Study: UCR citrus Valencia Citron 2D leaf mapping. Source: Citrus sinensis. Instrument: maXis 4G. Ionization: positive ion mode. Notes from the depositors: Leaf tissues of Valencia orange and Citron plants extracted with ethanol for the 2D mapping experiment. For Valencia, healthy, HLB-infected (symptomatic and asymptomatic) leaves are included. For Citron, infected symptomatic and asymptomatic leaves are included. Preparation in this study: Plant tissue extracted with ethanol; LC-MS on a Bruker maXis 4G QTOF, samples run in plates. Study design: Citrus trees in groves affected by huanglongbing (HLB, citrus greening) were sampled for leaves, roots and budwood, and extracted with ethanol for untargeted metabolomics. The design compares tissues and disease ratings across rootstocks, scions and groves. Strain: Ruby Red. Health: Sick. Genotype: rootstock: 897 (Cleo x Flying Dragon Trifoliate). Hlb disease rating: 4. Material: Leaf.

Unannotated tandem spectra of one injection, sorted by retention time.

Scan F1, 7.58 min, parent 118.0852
118.0841 / 1000 | 115.9654 / 42 | 99.9447 / 66

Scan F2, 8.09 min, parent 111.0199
109.0188 / 345 | 106.0138 / 381 | 100.0295 / 208 | 99.0137 / 167 | 97.0295 / 125 | 97.0087 / 1000 | 96.0077 / 893 | 89.9995 / 274 | 88.0211 / 226 | 87.0032 / 607 | 79.0189 / 155 | 77.9955 / 113

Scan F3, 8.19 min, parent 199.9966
199.9927 / 218 | 197.0430 / 161 | 196.0815 / 448 | 192.9826 / 310 | 188.1311 / 287 | 185.0437 / 322 | 178.9972 / 287 | 176.9775 / 1000 | 176.0113 / 172 | 175.9660 / 494 | 174.1141 / 368 | 168.0529 / 207 | 160.1025 / 184 | 147.1087 / 184 | 128.9475 / 253 | 114.9726 / 264 | 106.9858 / 264 | 84.9560 / 287 | 76.9264 / 598

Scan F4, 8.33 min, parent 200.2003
200.1984 / 1000 | 197.0503 / 49 | 195.0543 / 76 | 194.9887 / 76 | 185.0464 / 93 | 182.0802 / 124 | 176.9836 / 124 | 176.9359 / 84 | 176.0158 / 102 | 174.9882 / 120 | 170.9612 / 142 | 160.9917 / 76 | 160.9588 / 111 | 158.0072 / 147 | 157.0355 / 120 | 144.9681 / 89 | 114.9724 / 58 | 102.9715 / 160 | 83.0840 / 89

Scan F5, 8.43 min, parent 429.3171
429.3170 / 1000 | 426.8706 / 65 | 426.0168 / 61 | 413.2263 / 75 | 410.8276 / 48 | 409.1753 / 39 | 398.8717 / 39 | 391.8553 / 56 | 390.8577 / 56 | 389.8239 / 42 | 383.8230 / 65 | 381.2007 / 56 | 376.1727 / 51 | 369.0372 / 53 | 368.8786 / 41 | 359.8674 / 83 | 349.8852 / 44 | 296.1399 / 56 | 274.0222 / 56 | 271.1431 / 39 | 266.9518 / 53 | 261.2162 / 39 | 250.9379 / 46 | 212.9144 / 37 | 200.9564 / 42 | 169.0588 / 39 | 162.8880 / 61 | 99.9871 / 39

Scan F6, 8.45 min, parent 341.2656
341.2646 / 1000 | 338.9753 / 31 | 331.2180 / 51 | 329.1875 / 69 | 321.8734 / 54 | 321.3964 / 87 | 314.3619 / 83 | 310.9131 / 29 | 310.0004 / 47 | 309.8940 / 58 | 308.9170 / 62 | 307.0916 / 62 | 296.9009 / 105 | 266.9386 / 38 | 263.8748 / 51 | 262.8805 / 56 | 225.8925 / 27 | 212.8923 / 56 | 209.0448 / 31 | 199.9027 / 49 | 195.0678 / 76 | 194.9190 / 89 | 191.1033 / 71 | 186.0165 / 36 | 181.1358 / 45 | 162.9982 / 47 | 114.9690 / 56

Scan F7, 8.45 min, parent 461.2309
461.2292 / 1000 | 457.0708 / 76 | 451.2276 / 76 | 431.1320 / 78 | 423.3256 / 68 | 417.0999 / 99 | 417.0382 / 73 | 415.9739 / 89 | 383.1853 / 68 | 353.3727 / 65 | 343.8053 / 89 | 332.8785 / 73 | 325.0053 / 83 | 324.8869 / 65 | 322.1169 / 193 | 300.1285 / 78 | 299.1136 / 193 | 297.0606 / 70 | 281.1093 / 190 | 263.0932 / 68 | 241.9064 / 91 | 241.0673 / 94 | 233.0877 / 91 | 229.0844 / 68 | 207.1369 / 65 | 136.0074 / 99 | 130.9304 / 70 | 81.0668 / 68

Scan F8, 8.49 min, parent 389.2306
389.2341 / 1000 | 383.8329 / 67 | 374.0962 / 62 | 372.2762 / 67 | 371.8795 / 82 | 366.9023 / 72 | 366.1109 / 69 | 366.0368 / 69 | 355.8918 / 64 | 351.0844 / 85 | 343.1948 / 146 | 335.1328 / 69 | 329.9672 / 64 | 326.9283 / 80 | 323.1033 / 82 | 320.8810 / 111 | 309.0911 / 72 | 307.9388 / 62 | 306.9004 / 90 | 299.8885 / 67 | 288.8348 / 59 | 287.1335 / 67 | 284.0885 / 82 | 277.9601 / 98 | 264.0949 / 67 | 195.0348 / 62 | 181.0685 / 93 | 167.9777 / 82

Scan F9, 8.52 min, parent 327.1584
327.1535 / 1000 | 303.8786 / 131 | 297.1082 / 149 | 296.9278 / 99 | 289.8920 / 122 | 288.9312 / 180 | 285.1141 / 279 | 282.9149 / 99 | 280.9720 / 158 | 279.9018 / 230 | 275.8771 / 131 | 272.0902 / 104 | 271.0976 / 239 | 267.1051 / 90 | 263.0375 / 99 | 259.1030 / 180 | 241.9386 / 99 | 241.1200 / 122 | 239.0704 / 374 | 227.0704 / 99 | 211.0800 / 149 | 204.0168 / 99 | 201.0543 / 99 | 197.0620 / 95 | 179.0231 / 176 | 165.0600 / 108 | 163.0441 / 90 | 137.0067 / 126

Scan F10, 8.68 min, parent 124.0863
124.0849 / 1000 | 113.9619 / 51 | 90.9453 / 36 | 88.0249 / 70 | 84.9593 / 120

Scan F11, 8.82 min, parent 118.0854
118.0864 / 1000 | 112.9515 / 47

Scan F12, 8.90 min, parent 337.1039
337.1037 / 1000 | 335.1436 / 129 | 334.3454 / 73 | 333.9173 / 136 | 322.3630 / 80 | 319.8300 / 87 | 317.2111 / 52 | 315.1292 / 84 | 310.8708 / 63 | 308.9030 / 59 | 308.8506 / 70 | 304.7813 / 70 | 304.1417 / 94 | 299.9094 / 115 | 296.9017 / 80 | 292.9008 / 56 | 284.3026 / 94 | 271.2055 / 59 | 262.9111 / 185 | 259.2787 / 77 | 194.0740 / 112 | 151.0339 / 63 | 137.1279 / 70 | 113.1306 / 66

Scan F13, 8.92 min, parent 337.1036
337.1031 / 1000 | 335.2242 / 119 | 315.9059 / 101 | 313.9263 / 86 | 307.1261 / 131 | 305.2921 / 78 | 301.8752 / 131 | 297.9034 / 123 | 295.0154 / 97 | 290.8859 / 45 | 290.7571 / 52 | 281.1568 / 93 | 277.8645 / 78 | 275.1502 / 75 | 258.1052 / 93 | 252.0694 / 97 | 250.8506 / 101 | 245.0626 / 90 | 228.9250 / 116 | 227.0559 / 90 | 213.0583 / 90 | 201.1634 / 93 | 197.0825 / 101 | 162.9550 / 71 | 158.9291 / 101 | 142.1781 / 108 | 125.0946 / 108 | 81.0640 / 104

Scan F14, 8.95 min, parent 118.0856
118.0862 / 1000 | 76.9234 / 47

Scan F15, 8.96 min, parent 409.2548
409.2569 / 1000 | 388.8449 / 100 | 388.0030 / 92 | 387.1781 / 119 | 386.8755 / 142 | 381.1577 / 96 | 380.8606 / 188 | 370.8795 / 88 | 367.1846 / 207 | 364.0130 / 215 | 363.2984 / 142 | 357.2808 / 100 | 347.8429 / 92 | 339.3891 / 80 | 328.8414 / 96 | 318.1774 / 84 | 303.1903 / 123 | 297.8805 / 84 | 294.1366 / 92 | 285.1748 / 96 | 282.1270 / 73 | 279.9297 / 119 | 241.1950 / 119 | 209.0816 / 107 | 208.0830 / 115 | 188.9873 / 126 | 172.9807 / 100 | 169.0506 / 126

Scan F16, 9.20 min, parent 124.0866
124.0851 / 1000 | 120.9987 / 107 | 100.0327 / 69 | 84.9581 / 113 | 83.0618 / 50 | 82.0637 / 60 | 82.0283 / 94

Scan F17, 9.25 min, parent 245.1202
245.1171 / 1000 | 240.9467 / 156 | 239.9165 / 113 | 233.1489 / 101 | 231.0938 / 160 | 229.0841 / 86 | 228.0838 / 327 | 222.1472 / 86 | 221.1480 / 152 | 212.9565 / 125 | 210.9577 / 148 | 210.0599 / 54 | 189.0546 / 292 | 185.0588 / 54 | 182.0804 / 89 | 181.0341 / 97 | 162.0121 / 117 | 159.0086 / 121 | 149.8968 / 78 | 134.9918 / 66 | 134.0677 / 62 | 133.0632 / 97 | 124.0890 / 97 | 84.9577 / 62

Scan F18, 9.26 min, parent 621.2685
621.2692 / 1000 | 593.2751 / 50 | 576.4325 / 35 | 561.2839 / 35 | 559.4685 / 41 | 554.7795 / 45 | 550.2385 / 46 | 548.2560 / 57 | 547.2413 / 105 | 545.1191 / 35 | 521.2521 / 84 | 497.8146 / 34 | 496.3006 / 37 | 493.2352 / 48 | 474.2131 / 38 | 461.1952 / 98 | 446.2122 / 56 | 433.1942 / 46 | 415.9807 / 39 | 407.9269 / 34 | 389.8304 / 47 | 358.8885 / 35 | 300.8959 / 34 | 299.1097 / 33 | 259.0879 / 38 | 256.2012 / 35 | 243.0617 / 34 | 242.9597 / 39

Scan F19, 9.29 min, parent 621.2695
621.2769 / 1000 | 593.2659 / 125 | 568.7433 / 121 | 553.6522 / 152 | 552.1238 / 125 | 547.2202 / 210 | 543.9529 / 174 | 541.7632 / 219 | 539.7938 / 116 | 530.7903 / 116 | 507.7587 / 125 | 502.8137 / 156 | 487.2195 / 121 | 470.3319 / 121 | 469.4641 / 121 | 457.9820 / 125 | 453.8297 / 116 | 448.2013 / 125 | 418.2109 / 147 | 399.3279 / 134 | 380.8837 / 219 | 358.8852 / 121 | 339.0865 / 125 | 332.9641 / 125 | 332.1109 / 143 | 329.9639 / 152 | 248.9232 / 116 | 123.0096 / 156

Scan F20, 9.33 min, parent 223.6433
222.1168 / 57 | 220.9186 / 101 | 219.2021 / 85 | 219.1535 / 46 | 219.0785 / 72 | 212.1345 / 1000 | 211.8763 / 85 | 203.1327 / 283 | 201.0720 / 70 | 200.9665 / 70 | 199.9906 / 49 | 199.9656 / 44 | 194.1252 / 198 | 167.0207 / 162 | 162.0098 / 72 | 157.9722 / 54 | 149.1055 / 70 | 149.0087 / 490 | 143.9560 / 59 | 131.0012 / 175 | 127.0630 / 52 | 109.1045 / 67 | 98.9789 / 67 | 85.1007 / 62

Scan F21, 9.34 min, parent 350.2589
350.2586 / 1000 | 345.7726 / 51 | 332.2232 / 61 | 331.2851 / 51 | 331.2154 / 387 | 330.1834 / 47 | 313.2700 / 187 | 312.8838 / 63 | 301.0950 / 102 | 295.1403 / 55 | 291.9109 / 57 | 269.9191 / 75 | 261.8876 / 51 | 261.0949 / 65 | 245.1245 / 69 | 240.2319 / 45 | 240.1625 / 57 | 231.1507 / 79 | 229.0854 / 214 | 229.0624 / 88 | 223.0471 / 218 | 149.0131 / 149 | 130.9966 / 57 | 112.0162 / 53 | 97.1019 / 61 | 95.0875 / 55 | 90.9756 / 47 | 85.1034 / 159

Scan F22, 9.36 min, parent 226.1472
222.0840 / 72 | 221.2303 / 58 | 221.1454 / 113 | 213.0567 / 150 | 212.1365 / 1000 | 207.9867 / 106 | 203.2454 / 167 | 203.1309 / 283 | 201.9725 / 96 | 194.8512 / 147 | 192.9208 / 126 | 187.0379 / 75 | 186.9806 / 78 | 184.9848 / 113 | 184.0912 / 82 | 172.0503 / 82 | 167.0247 / 252 | 158.9732 / 89 | 149.0142 / 246 | 148.9892 / 92 | 142.9787 / 96 | 139.9818 / 92 | 135.0026 / 123 | 132.0091 / 65 | 131.0026 / 399 | 119.9731 / 65 | 95.0822 / 58 | 90.9777 / 89

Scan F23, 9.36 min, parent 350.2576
350.2597 / 1000 | 337.1401 / 119 | 331.2844 / 232 | 331.2184 / 124 | 331.1789 / 88 | 320.9043 / 237 | 319.0553 / 98 | 318.2863 / 155 | 314.2885 / 139 | 313.2564 / 186 | 312.1499 / 160 | 309.1866 / 98 | 304.9797 / 108 | 304.0407 / 88 | 291.9164 / 113 | 282.0306 / 108 | 261.8995 / 113 | 251.1356 / 93 | 247.9322 / 113 | 239.2287 / 93 | 230.9255 / 113 | 197.0717 / 180 | 187.0636 / 134 | 138.1152 / 129 | 113.9937 / 82 | 112.0277 / 175 | 85.1016 / 134 | 83.0870 / 155

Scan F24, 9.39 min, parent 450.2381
450.2367 / 1000 | 447.8154 / 54 | 429.3184 / 64 | 423.8797 / 56 | 416.8351 / 58 | 384.1893 / 54 | 369.8785 / 54 | 364.3441 / 56 | 331.1328 / 132 | 328.0501 / 52 | 322.1221 / 225 | 322.0577 / 78 | 313.2007 / 52 | 299.1378 / 58 | 299.1071 / 72 | 281.1021 / 95 | 241.0540 / 62 | 240.1514 / 60 | 216.0388 / 54 | 201.0208 / 52 | 193.0672 / 58 | 174.9874 / 72 | 171.0692 / 54 | 161.0287 / 56 | 159.0011 / 52 | 153.0995 / 56 | 124.0669 / 58 | 106.9652 / 66

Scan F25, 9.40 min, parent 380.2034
380.2042 / 1000 | 368.8785 / 58 | 350.2669 / 62 | 336.9029 / 56 | 335.1854 / 104 | 334.3060 / 58 | 333.0023 / 54 | 332.2311 / 62 | 313.1414 / 116 | 312.3691 / 54 | 308.9061 / 60 | 300.1189 / 124 | 299.9002 / 60 | 299.1196 / 321 | 282.1026 / 50 | 281.1063 / 226 | 259.1072 / 52 | 258.1396 / 54 | 225.1577 / 62 | 221.0667 / 56 | 208.2111 / 52 | 177.0068 / 60 | 171.0030 / 74 | 147.1206 / 60 | 139.0089 / 78 | 135.1204 / 74 | 127.0244 / 52 | 123.1153 / 52

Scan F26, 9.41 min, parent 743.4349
743.4365 / 1000 | 741.4360 / 29 | 740.4145 / 33 | 717.2463 / 24 | 712.9333 / 20 | 620.2070 / 20 | 596.0980 / 25 | 543.8220 / 20 | 542.3869 / 29 | 533.1711 / 26 | 521.3007 / 30 | 520.2896 / 43 | 519.2905 / 93 | 505.0363 / 17 | 501.3082 / 19 | 487.2715 / 25 | 466.2064 / 17 | 465.2092 / 64 | 438.9813 / 19 | 394.8051 / 22 | 380.2043 / 19 | 363.2498 / 25 | 299.1147 / 27 | 207.1452 / 20 | 196.0018 / 27 | 181.9946 / 19 | 127.0430 / 22 | 81.0578 / 17

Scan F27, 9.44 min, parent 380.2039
380.2051 / 1000 | 359.8665 / 27 | 357.8634 / 29 | 357.3650 / 28 | 346.1779 / 29 | 336.8783 / 38 | 336.1830 / 33 | 335.1946 / 122 | 333.8700 / 30 | 327.0457 / 28 | 325.3523 / 30 | 322.3658 / 35 | 317.1794 / 95 | 300.1194 / 41 | 299.1140 / 271 | 297.8030 / 30 | 281.1056 / 122 | 263.0981 / 65 | 225.0835 / 27 | 189.0577 / 28 | 185.0461 / 32 | 175.0345 / 39 | 171.1255 / 60 | 161.0965 / 36 | 153.0911 / 27 | 97.0635 / 35 | 95.0878 / 28 | 95.0509 / 33

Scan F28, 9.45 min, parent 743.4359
743.4362 / 1000 | 741.3795 / 47 | 740.4150 / 33 | 739.2841 / 43 | 716.2435 / 32 | 695.0600 / 31 | 694.4459 / 37 | 686.6208 / 31 | 668.2391 / 37 | 650.4163 / 40 | 637.8627 / 30 | 637.6957 / 35 | 579.7694 / 32 | 560.3946 / 28 | 520.2991 / 59 | 519.2825 / 38 | 511.2859 / 52 | 468.3542 / 37 | 465.2013 / 51 | 434.8297 / 31 | 388.8511 / 41 | 344.9970 / 30 | 335.2509 / 28 | 269.9172 / 38 | 263.0511 / 27 | 262.3248 / 46 | 259.0997 / 46 | 171.1147 / 32

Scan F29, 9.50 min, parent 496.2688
496.2616 / 74 | 494.2703 / 74 | 488.2693 / 236 | 487.7667 / 856 | 487.2643 / 1000 | 487.2069 / 111 | 486.3005 / 74 | 460.7995 / 97 | 455.2382 / 86 | 438.7517 / 88 | 351.1846 / 69 | 349.6555 / 79 | 335.2592 / 137 | 335.1839 / 104 | 334.1871 / 69 | 333.2444 / 69 | 333.1714 / 231 | 329.8772 / 76 | 297.7390 / 90 | 259.2043 / 139 | 258.8871 / 76 | 228.0578 / 81 | 227.9660 / 72 | 219.0503 / 109 | 203.0918 / 100 | 149.1352 / 69 | 127.0466 / 113 | 123.0436 / 74

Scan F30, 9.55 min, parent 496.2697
496.2626 / 221 | 494.2936 / 51 | 488.2699 / 177 | 487.7637 / 663 | 487.2660 / 1000 | 479.4016 / 100 | 477.7581 / 49 | 454.2339 / 81 | 453.7710 / 73 | 446.7292 / 71 | 430.8093 / 49 | 366.8937 / 50 | 365.6529 / 49 | 356.1461 / 73 | 351.1831 / 67 | 349.1688 / 183 | 348.1501 / 104 | 335.1793 / 77 | 333.2382 / 100 | 333.1708 / 79 | 324.1273 / 63 | 321.1640 / 73 | 316.0961 / 49 | 286.1161 / 50 | 261.2202 / 74 | 213.0073 / 51 | 170.9922 / 54 | 81.0706 / 73
